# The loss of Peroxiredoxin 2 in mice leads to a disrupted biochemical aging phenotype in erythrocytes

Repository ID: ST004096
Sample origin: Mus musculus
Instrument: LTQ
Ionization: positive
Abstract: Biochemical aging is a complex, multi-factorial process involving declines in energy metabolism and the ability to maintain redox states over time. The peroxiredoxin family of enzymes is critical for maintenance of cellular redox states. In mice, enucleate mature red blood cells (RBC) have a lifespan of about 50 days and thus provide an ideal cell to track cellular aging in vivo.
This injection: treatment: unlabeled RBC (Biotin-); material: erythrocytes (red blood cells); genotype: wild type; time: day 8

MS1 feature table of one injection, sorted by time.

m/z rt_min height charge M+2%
343.3 5.97 1.1e4 - -
268.2 5.98 2.2e4 - -
666.4 5.98 1.2e4 - -
479.5 5.98 1.2e4 - -
790.5 5.99 6.0e4 - -
746.5 5.99 5.3e4 - -
503.3 5.99 4.4e4 - -
776.6 5.99 3.3e4 - -
732.8 5.99 2.8e4 - -
988.6 5.99 2.7e4 1 -
984.9 5.99 2.6e4 - -
529.4 5.99 2.2e4 - -
772.6 5.99 2.1e4 - -
292.3 5.99 2.0e4 - -
530.2 5.99 1.9e4 - -
969.4 5.99 1.8e4 - -
461.0 5.99 1.4e4 - -
850.3 5.99 1.4e4 - -
414.1 5.99 6.3e4 - -
820.4 5.99 6.1e4 - -
731.2 5.99 5.1e4 - -
523.9 5.99 5.0e4 - -
790.9 5.99 4.2e4 - -
860.4 5.99 4.0e4 - -
843.9 5.99 2.6e4 - -
510.5 5.99 2.4e4 - -
299.1 5.99 1.4e4 - -
678.5 5.99 1.2e4 - -
470.1 5.99 1.1e4 - -
380.4 5.99 1.1e4 - -
847.5 6.00 6.5e4 - -
816.3 6.00 6.1e4 - -
794.6 6.00 5.8e4 - -
603.6 6.00 5.5e4 - -
829.6 6.00 4.9e4 - -
619.8 6.00 3.8e4 - -
459.4 6.00 3.4e4 - -
859.5 6.00 3.2e4 - -
871.5 6.00 3.0e4 - -
694.9 6.00 2.0e4 - -
